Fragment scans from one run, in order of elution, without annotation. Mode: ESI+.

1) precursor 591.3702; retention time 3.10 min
87.0409 38
89.0595 53
131.0712 38
133.0860 90
175.1051 59
221.1367 100
283.1826 36
287.0542 51
295.1802 58
353.2158 42
473.0466 42
475.1683 39
531.2973 36
588.2368 47

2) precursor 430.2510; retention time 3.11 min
91.9773 15
95.0813 15
123.1180 61
125.1255 14
141.0913 16
159.0656 30
176.0900 15
216.1221 100
216.1497 20
255.1536 15
267.1612 15
283.0890 15
390.1289 15
401.0929 18

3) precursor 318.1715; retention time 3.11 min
102.0716 68
133.0896 88
142.0875 65
155.1018 100
161.0925 51
173.1109 51
177.1167 100
189.0287 66
210.1136 52
221.1364 61
223.0981 55
227.1050 61
282.0827 55
283.1358 53

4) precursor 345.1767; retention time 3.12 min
131.0464 50
133.0589 55
137.0599 100
148.1189 39
163.0761 52
164.0821 47
181.0516 43
184.0908 37
215.1212 40
295.1351 84
319.0992 59
326.1698 37
327.1477 39
343.2322 39

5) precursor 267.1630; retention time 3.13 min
95.0870 67
97.0250 71
111.1135 74
123.0784 74
173.0637 71
176.9995 90
181.0464 78
198.9574 71
209.1345 80
213.8426 75
233.1077 67
235.1250 100
250.1309 71
250.1605 87

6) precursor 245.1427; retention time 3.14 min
97.0982 71
97.1223 61
107.0820 63
125.0972 64
155.0522 38
158.0654 40
171.0981 53
181.0892 39
189.1122 60
198.1392 48
210.1452 52
214.0869 54
226.1768 45
245.1399 100

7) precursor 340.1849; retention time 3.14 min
78.0432 87
151.0373 72
167.1092 77
173.0741 75
181.0550 84
216.8981 72
227.0629 72
237.0898 81
241.0223 83
294.0400 83
307.6776 80
332.1442 83
337.6721 98
338.1766 100

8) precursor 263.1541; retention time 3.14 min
125.0976 18
127.1085 23
171.1014 24
189.1146 41
217.9478 18
227.1270 75
228.1399 21
230.1025 18
241.0840 18
241.1797 17
245.1382 100
246.1388 19
248.1252 18
261.0863 21

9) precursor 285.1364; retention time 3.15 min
98.0632 73
99.0543 75
107.9645 82
193.0468 73
214.0547 83
214.9897 75
215.0976 73
232.0975 77
233.1166 72
248.1407 85
251.2138 83
254.0585 100
274.7098 89
279.1243 94

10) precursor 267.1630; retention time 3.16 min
113.0587 60
129.0529 83
131.1738 58
147.0533 100
159.0819 82
161.1150 69
170.1018 58
189.1351 71
206.0939 74
218.0827 58
225.0714 92
249.0896 66
249.1629 68
257.0658 82

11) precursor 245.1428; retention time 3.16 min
75.0472 68
83.0849 65
95.0512 100
145.0514 70
149.1102 62
167.1297 61
173.9017 62
193.1214 65
198.1798 73
201.1455 88
207.1175 62
209.0803 86
209.1114 66
217.1499 62

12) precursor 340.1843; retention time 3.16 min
98.0967 79
135.0858 84
141.0934 84
166.0875 79
167.0397 92
198.1194 81
237.0376 78
268.1183 97
281.1446 81
305.1224 98
306.0784 100
311.0718 91
322.0451 88
332.7494 85

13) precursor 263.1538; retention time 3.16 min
97.1026 27
125.0958 44
135.0765 39
145.0586 27
171.0997 80
173.0661 25
214.1042 28
223.1453 25
227.1254 100
234.1196 30
236.1199 34
245.0803 27
245.1376 55
251.1192 31

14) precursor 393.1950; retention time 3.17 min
88.0400 77
111.0482 79
121.1270 60
129.0529 65
161.1403 73
177.0946 59
198.9740 69
266.1584 63
279.1475 61
301.0959 75
322.1272 60
378.9756 69
391.1741 77
391.2275 100

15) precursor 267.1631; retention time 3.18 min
99.0841 72
131.0782 75
143.0562 100
169.0092 71
190.0608 67
194.0485 90
204.0753 74
207.0977 75
211.0253 80
221.1212 67
237.0837 80
249.1129 71
249.1475 72
265.1419 79

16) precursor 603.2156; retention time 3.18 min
201.0047 76
205.0082 78
291.1364 78
337.1827 88
369.2335 75
420.1803 75
427.1139 75
440.1315 97
440.2163 81
456.1163 79
473.7257 81
519.1788 87
555.5591 87
600.7018 100

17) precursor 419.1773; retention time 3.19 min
167.0687 77
173.0616 65
190.0594 37
203.0706 38
205.0858 100
217.0877 62
218.0857 34
235.0971 47
265.1076 25
265.1393 28
330.1087 31
351.1169 25
383.1503 38
401.1594 42

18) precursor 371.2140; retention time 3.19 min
133.0992 51
135.1182 32
137.0938 45
165.1204 31
167.0707 42
191.1470 100
192.1416 31
209.1560 70
223.0683 31
252.1005 38
306.1031 39
316.1451 35
348.1578 56
369.2179 30

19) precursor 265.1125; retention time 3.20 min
123.1203 36
145.0611 81
171.1149 42
173.0636 85
174.0719 43
190.0629 100
193.0912 46
205.0857 79
206.0887 40
209.1163 43
223.0889 40
227.1244 38
235.0910 52
265.1105 66

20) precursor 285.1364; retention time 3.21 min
109.0604 78
112.0777 87
114.0932 88
147.0004 77
158.1154 90
167.9457 77
169.0945 77
225.2506 83
243.0487 78
243.0983 87
244.9373 78
247.0550 100
277.1896 80
283.1412 85

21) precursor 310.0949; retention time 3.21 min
85.1037 71
99.1146 60
127.1443 100
155.1848 58
158.0603 46
161.0243 53
173.0977 55
182.0780 50
205.0736 44
212.1355 43
235.0793 48
266.0775 50
291.1104 50
293.1384 59

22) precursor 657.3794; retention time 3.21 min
254.1189 46
337.1497 55
341.1930 49
347.1362 63
359.2068 55
369.2291 51
383.2035 100
384.2046 48
399.1434 56
564.6941 48
613.3424 49
654.4476 49
655.2822 63
655.4139 48

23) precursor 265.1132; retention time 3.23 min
85.1036 35
95.0442 30
145.0600 50
171.1303 30
173.0611 75
190.0616 31
190.1221 36
203.0626 30
205.0804 100
206.0863 58
206.1055 30
207.0715 39
217.0800 68
227.0595 31

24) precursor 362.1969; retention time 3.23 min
89.0594 7
144.0774 13
166.0816 8
171.0600 8
174.1061 7
188.1021 7
222.0088 7
244.0041 7
252.0810 8
254.1406 7
304.1433 7
351.7109 7
360.1928 10
362.1917 100

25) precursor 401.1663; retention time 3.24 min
194.1506 13
211.0934 100
212.0955 15
217.0867 14
301.0853 13
310.0929 20
312.0994 15
323.1221 16
328.0861 16
361.0894 14
376.1738 13
377.2584 13
383.1469 25
399.2003 14

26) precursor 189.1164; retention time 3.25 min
83.0323 11
97.1011 100
98.1042 14
99.1255 11
121.0132 11
125.0950 77
133.9578 12
145.0849 11
153.0866 22
165.9696 11
170.0628 14
171.1012 98
172.1056 20
179.0715 17

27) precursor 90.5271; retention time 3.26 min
79.0158 34
88.0220 100
88.0474 11
88.5220 50
90.5239 40

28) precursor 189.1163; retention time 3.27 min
83.0839 31
84.0904 16
97.1005 44
98.1023 16
107.0799 15
125.0956 100
126.1044 17
135.0761 19
170.8211 14
171.1013 94
172.1030 35
173.1081 26
178.0805 15
179.0637 20

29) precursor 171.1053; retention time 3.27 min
83.0886 40
84.9588 36
97.0986 37
108.0885 37
123.0409 43
125.0941 94
126.0993 41
130.0098 100
131.9790 35
144.1165 30
148.0172 45
148.9744 31
149.0253 31
150.0150 36

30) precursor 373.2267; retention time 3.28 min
87.0446 46
89.0592 81
123.0828 81
133.0984 91
135.1146 74
144.0801 93
171.1019 48
189.1106 48
191.1479 80
193.1575 75
200.0697 54
210.1222 94
211.1691 100
351.1976 48

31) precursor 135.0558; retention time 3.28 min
98.0003 28
135.0526 100

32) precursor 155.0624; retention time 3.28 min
79.0177 63
97.0282 49
97.9904 53
108.0389 46
112.0440 46
130.0738 53
136.0467 65
139.1234 55
141.0488 55
143.0038 58
143.0634 55
144.0485 50
150.0564 48
153.0529 100

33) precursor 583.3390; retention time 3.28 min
126.9986 55
179.1170 57
211.0888 51
264.1057 53
295.1663 53
303.1251 58
305.1400 79
317.0792 59
393.1983 72
395.2011 81
396.2072 83
415.1691 53
491.1835 62
581.2912 100

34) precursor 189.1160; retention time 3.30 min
83.0840 19
97.1001 32
101.0894 22
107.0819 18
125.0964 70
126.1060 23
133.1062 19
153.1119 19
155.1091 18
167.9766 20
171.1005 100
172.1056 20
173.1316 21
186.0845 27

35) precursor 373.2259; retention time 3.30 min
89.0581 55
97.1046 29
133.0834 36
133.0986 32
135.1149 31
144.0759 52
169.0479 28
199.0919 28
210.1232 32
211.1693 100
213.1771 28
232.1279 32
282.1125 30
287.1146 30

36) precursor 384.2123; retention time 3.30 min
98.9752 88
141.1407 84
165.0589 86
187.1113 100
228.0948 69
288.1128 73
292.1096 69
294.1729 70
331.1771 74
365.1977 73
373.2067 71
374.7062 74
381.6953 75
382.2282 92

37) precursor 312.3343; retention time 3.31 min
113.1412 45
124.0881 41
141.0840 41
141.1629 79
146.0855 44
150.0320 58
155.1759 61
209.0472 45
245.0692 100
251.1256 41
263.0793 98
293.1437 57
303.2947 44
310.1360 50

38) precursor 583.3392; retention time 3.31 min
181.0463 60
211.0917 65
261.0026 63
309.1268 67
335.9822 60
362.1373 78
393.1861 100
397.1197 63
397.1989 88
485.1640 62
549.6127 92
565.6867 69
571.0392 71
580.6931 68

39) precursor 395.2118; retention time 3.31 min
133.0825 41
134.0892 50
138.0254 41
138.1072 54
173.0871 41
197.1271 47
221.1832 43
227.0538 49
263.1208 44
264.0927 45
264.1282 43
357.2382 41
375.1600 54
393.1896 100

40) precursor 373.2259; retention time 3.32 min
89.0580 33
117.0733 28
133.0986 36
137.1182 31
153.0874 33
166.0961 36
175.1497 35
177.1133 45
189.0724 31
193.0940 28
211.1717 100
227.0630 29
229.0119 31
325.1075 31

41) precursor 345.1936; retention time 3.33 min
90.0932 58
163.0748 79
167.1247 52
184.1042 47
191.0628 42
221.1153 42
223.0564 43
223.1217 48
228.0709 44
244.1568 45
277.1049 52
287.1526 43
332.1914 43
343.1351 100

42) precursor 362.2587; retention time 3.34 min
95.0851 30
133.0870 28
167.0719 35
177.1136 21
193.1797 21
199.1330 41
221.1314 20
284.1069 22
308.2206 52
309.2170 31
326.2299 100
327.2356 33
338.1182 25
344.2438 38

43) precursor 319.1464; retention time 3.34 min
107.0511 18
152.0460 11
155.0658 16
156.0716 11
161.0925 11
173.0799 100
173.1056 17
174.0810 17
223.1633 12
227.0660 12
248.0908 11
271.1260 14
280.1422 13
283.2194 11

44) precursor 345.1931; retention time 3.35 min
97.1066 21
128.1104 20
151.0423 18
186.0630 18
191.0480 20
283.2160 17
287.1552 17
311.1092 20
324.1006 37
326.1122 17
336.0153 17
343.1371 33
343.1645 21
345.1884 100

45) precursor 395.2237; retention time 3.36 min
89.0583 77
130.9690 77
133.0916 77
166.0980 84
184.0692 86
210.1106 83
233.1867 78
243.1666 92
254.1443 78
255.1535 89
274.1699 91
329.1827 95
372.6576 98
373.7486 100

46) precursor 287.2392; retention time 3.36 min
104.1027 3
118.8530 3
127.1097 8
176.0351 3
181.1026 3
184.0945 4
184.1701 100
185.1723 17
186.1742 8
196.0676 3
267.0830 3
272.1944 3
285.2802 4
287.2368 17

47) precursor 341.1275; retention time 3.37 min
163.0773 62
169.0499 52
173.0815 79
185.1174 54
196.1317 53
207.1779 52
231.1082 46
244.0294 49
248.1566 46
251.1258 46
292.1030 58
325.0859 67
339.1386 63
339.1948 100

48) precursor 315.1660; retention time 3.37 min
107.0510 25
133.0645 65
144.0832 20
147.0976 19
149.0606 19
151.0862 19
177.0921 26
191.1010 27
191.1810 21
231.1202 21
279.1445 19
291.1317 24
297.1480 20
313.1611 100

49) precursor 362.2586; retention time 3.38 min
87.0428 14
152.1171 15
203.1021 16
215.1859 36
233.1944 34
251.1971 36
252.2083 15
269.2126 21
308.2214 22
320.2209 18
326.2312 100
328.2495 16
344.2423 41
362.2540 15

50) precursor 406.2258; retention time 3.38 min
89.0681 70
111.0841 100
112.0462 68
149.0691 88
160.0568 63
174.0645 64
177.1477 71
208.0719 73
226.0692 64
301.0962 70
359.2220 64
360.1422 90
373.0185 71
377.2321 67

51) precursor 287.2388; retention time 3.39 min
86.0475 4
99.0405 4
100.1201 5
127.1108 4
155.0076 4
155.1116 4
159.0846 4
184.1701 100
185.1734 20
211.1005 4
232.1039 5
245.1117 4
261.0606 4
285.2866 5

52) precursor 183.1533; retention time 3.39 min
97.9905 18
114.9656 16
118.0457 20
123.1137 18
125.9833 15
141.9589 28
144.0020 17
156.1387 100
156.1685 14
159.9680 18
167.1031 16
177.9830 19
180.0417 20
183.1506 79

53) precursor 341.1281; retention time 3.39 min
112.0735 48
137.0553 55
159.0771 45
173.0820 48
181.0528 78
206.0716 44
257.0961 76
267.1589 46
283.1825 49
301.0928 48
323.1706 47
333.6791 45
339.0989 56
339.1465 100

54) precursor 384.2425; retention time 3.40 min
99.0841 71
155.0894 61
162.1391 69
177.1159 57
178.1184 68
213.1104 73
258.0970 63
292.9499 60
309.2231 99
349.1102 62
365.2473 57
367.1892 100
374.0024 62
382.2276 57

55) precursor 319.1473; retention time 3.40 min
95.0463 9
101.0593 10
111.0415 13
158.0779 10
173.0809 100
181.0866 11
191.0848 15
192.0398 10
207.1761 24
231.1414 9
252.1479 10
261.1389 15
282.2089 17
300.2147 11

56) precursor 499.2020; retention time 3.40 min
115.0381 75
188.1084 82
189.0615 73
210.1539 73
221.1330 86
225.1552 96
243.1133 79
327.0826 73
379.0844 78
423.1490 72
427.2003 73
496.1633 83
497.2002 70
497.2701 100

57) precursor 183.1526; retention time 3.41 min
99.0860 11
100.0762 10
109.1060 10
141.9587 14
143.9949 15
152.0557 10
156.1369 100
157.1416 10
159.9662 14
161.0621 11
167.1098 11
173.0741 12
178.9839 10
183.1495 62

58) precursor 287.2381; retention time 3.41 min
107.0490 6
127.1087 6
137.1135 8
148.0704 6
160.9864 8
167.0347 6
184.1686 100
185.1729 25
189.0887 6
196.1372 6
198.9770 6
229.1502 7
266.0872 8
274.0347 6

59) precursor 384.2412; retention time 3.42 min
99.0444 7
133.0802 6
149.0642 8
155.0695 7
166.0979 6
193.1271 7
203.0652 6
213.0751 11
255.1057 7
258.1256 6
367.6645 7
369.1455 7
382.2619 7
384.2361 100

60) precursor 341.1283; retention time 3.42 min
93.0676 100
97.0223 69
123.1137 71
124.1241 59
141.0983 65
165.0948 57
169.0893 78
170.0582 61
233.1137 64
292.0961 60
305.1319 69
323.1955 79
334.1440 59
339.2819 61

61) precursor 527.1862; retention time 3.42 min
159.1272 14
181.0502 100
182.0560 28
185.0811 50
199.0564 20
263.0629 13
267.0905 13
277.0253 12
329.0563 15
343.0999 24
387.1609 13
492.2727 12
524.3171 12
525.2695 15

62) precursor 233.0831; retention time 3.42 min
86.0899 86
123.1159 100
133.9626 90
159.1172 70
173.0767 90
215.1677 80

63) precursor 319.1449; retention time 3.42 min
87.0446 23
121.0986 21
153.0209 19
173.0806 100
203.1049 19
260.1328 20
279.1544 19
282.2078 36
283.1988 19
283.2326 19
288.0791 19
300.2129 24
301.1496 19
317.1623 20

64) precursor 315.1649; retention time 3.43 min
86.1028 26
107.0474 86
125.0586 24
133.0659 100
177.0973 27
192.1169 25
210.0817 25
216.0379 24
221.1507 26
226.1199 23
262.1412 24
282.1994 36
313.1614 75
315.1667 43

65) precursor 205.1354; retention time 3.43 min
141.1314 24
145.0994 21
147.0673 25
157.0246 22
164.0540 21
164.1100 22
169.0325 27
174.0855 31
177.0683 22
178.1200 100
179.1333 22
181.0973 23
185.0255 23
196.1264 23

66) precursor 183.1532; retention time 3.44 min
97.9727 15
126.0078 12
141.0133 13
141.9547 17
142.9754 15
156.1356 99
157.1397 25
159.9712 21
159.9914 12
161.0723 20
166.9731 15
167.1058 18
172.9748 18
183.1493 100

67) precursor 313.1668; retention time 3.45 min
85.1030 24
107.0510 39
127.1489 23
155.1810 26
191.1068 29
197.0351 22
213.0117 22
253.0613 22
261.1827 23
297.1907 24
298.1154 22
311.1169 36
311.1442 29
313.1640 100

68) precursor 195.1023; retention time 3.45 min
107.9563 66
135.0533 97
138.0676 29
150.8395 10
151.0691 100
153.9449 81
177.1106 78
179.1436 78
180.1645 55

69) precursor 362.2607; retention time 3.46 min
95.0855 11
109.0645 11
173.0800 43
199.0977 11
217.1064 39
218.1201 11
251.2031 20
280.2306 15
308.2220 30
326.2311 100
327.2331 18
344.2527 15
345.1573 20
346.1588 13

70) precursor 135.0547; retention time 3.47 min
89.1106 29
135.0515 100

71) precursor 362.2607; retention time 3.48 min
155.0993 17
173.0790 100
217.1100 78
218.1054 16
235.1181 12
251.2020 40
308.2232 14
309.2270 16
326.2354 81
327.2362 36
328.2445 16
344.2414 25
345.1602 30
347.1898 13

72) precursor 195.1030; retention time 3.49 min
106.0310 77
109.8656 36
131.0806 55
135.0536 100
136.0492 49
138.0513 16
138.1424 17
149.0279 47
153.0875 77
160.0317 32
168.0980 43
172.9801 74
173.0690 87

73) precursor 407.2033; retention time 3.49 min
125.0654 19
127.0705 18
155.0713 29
173.0818 60
174.0829 17
217.1026 33
243.1512 24
262.1364 18
273.1436 21
302.1636 19
345.1502 22
389.1816 47
390.1753 30
407.2043 100

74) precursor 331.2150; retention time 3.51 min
95.0813 7
151.0667 7
161.1329 7
202.0973 7
207.1092 7
209.1318 7
224.9464 7
227.7677 8
241.1119 7
250.1593 8
261.8406 8
323.0849 7
329.1894 11
331.2104 100

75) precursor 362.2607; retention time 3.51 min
173.0798 100
187.0354 29
203.0766 29
217.1064 64
218.1074 48
245.1335 31
251.1986 31
308.2215 38
326.2348 58
344.1160 29
344.2432 42
345.1543 47
346.1602 45
360.2140 31

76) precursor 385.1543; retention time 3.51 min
138.1003 8
166.8729 8
195.0616 9
205.1267 13
207.0720 11
249.1099 11
267.1004 9
302.6754 9
307.0119 8
365.0574 10
370.0288 9
383.1516 11
383.2041 15
385.1491 100

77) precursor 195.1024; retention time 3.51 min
135.0504 100
137.9368 8
162.0151 81
173.0638 22
174.0934 81

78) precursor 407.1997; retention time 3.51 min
148.1068 29
155.0734 52
173.0803 81
215.1941 32
217.0593 31
217.1102 77
268.1577 26
345.2198 29
384.1502 28
385.7570 32
389.1844 100
391.2076 34
405.1808 60
407.2027 46

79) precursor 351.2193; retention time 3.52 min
105.0667 39
107.0491 43
107.0944 36
133.1078 43
175.1129 38
191.1100 43
212.9160 41
264.0703 46
297.2303 40
307.1896 46
315.0254 39
319.0584 42
349.1677 100
349.1969 86

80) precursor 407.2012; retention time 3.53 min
107.0758 14
155.0692 56
173.0814 100
180.0763 15
217.1071 27
220.0165 16
261.1337 55
294.1763 14
311.0002 16
329.1681 14
389.1779 61
390.1805 16
397.7302 14
407.2031 40

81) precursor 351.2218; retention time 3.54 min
173.1238 49
199.0611 50
224.0836 66
238.1442 47
243.1819 53
258.2055 47
260.1039 49
267.1002 59
279.0314 52
294.1763 58
302.8931 65
309.1163 48
336.1609 48
349.1981 100

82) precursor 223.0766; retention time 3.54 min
83.0904 65
86.0603 60
110.1054 64
111.0359 66
113.0609 64
142.9776 84
145.0143 100
155.0497 59
159.1071 61
168.0548 64
183.2040 51
191.1369 61
195.0942 64
205.1248 55

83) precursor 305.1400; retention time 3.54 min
101.0594 33
129.0732 36
138.0535 31
167.0655 36
195.0938 37
213.1422 36
243.1385 37
245.0430 38
261.0733 31
272.0664 39
277.1544 31
285.1468 38
303.0904 31
305.1356 100

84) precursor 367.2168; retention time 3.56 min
124.0854 53
127.0771 50
187.1115 54
230.0935 51
233.0774 59
247.0895 51
251.1189 100
293.1323 50
307.8312 62
347.1882 54
349.2042 84
350.1886 60
358.1072 65
365.1927 98

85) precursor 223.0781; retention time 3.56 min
97.9669 48
99.0583 50
133.1101 44
141.1338 52
155.0671 43
159.0495 50
167.0065 34
168.0575 87
182.1291 52
204.9655 30
205.1221 45
210.0905 57
215.0774 35
223.0778 100

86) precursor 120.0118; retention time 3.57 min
78.9859 22
88.0233 33
92.9813 33
96.0104 24
97.0302 28
103.9546 21
120.0106 100

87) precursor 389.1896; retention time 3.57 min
129.0372 32
155.0729 52
175.0813 31
203.1021 29
214.1510 30
217.1120 34
233.0713 28
284.0600 31
325.0501 28
343.6881 28
353.1982 33
381.2170 35
387.1627 72
389.1852 100

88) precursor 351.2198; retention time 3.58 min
105.0748 18
149.0278 19
183.0937 17
193.0829 18
217.0768 22
225.0894 21
277.0982 24
293.1439 18
293.1758 17
298.0363 19
333.2012 18
349.1726 43
349.2074 47
351.2152 100

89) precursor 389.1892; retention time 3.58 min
155.0679 44
161.0520 38
174.1090 37
196.9541 36
263.0564 38
290.8942 48
318.2737 37
333.2141 42
335.2646 36
336.1828 42
382.2231 38
387.1962 61
387.2588 43
389.1932 100

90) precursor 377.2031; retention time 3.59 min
139.0530 61
156.0741 61
157.8055 57
185.0822 56
199.8616 61
231.1232 60
243.1510 70
262.0221 59
332.2021 60
348.6792 54
350.1327 57
356.1116 54
375.1623 77
375.2356 100

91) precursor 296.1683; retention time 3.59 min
99.0405 51
126.0591 46
137.0948 46
149.0958 42
165.1203 46
181.1186 42
194.0706 45
212.0897 42
225.0954 46
247.1738 49
257.2414 100
263.3210 42
277.1575 58
296.1655 80

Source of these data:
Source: Homo sapiens
Acquired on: maXis
Run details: method: C18 reverse phase, ESI positive, maXis; extract: ethanol-water (1:1); material: swab of mobile phone surface
Dataset: Trace detection of skin molecules on objects Volunteers 12-39 MS/MS Data
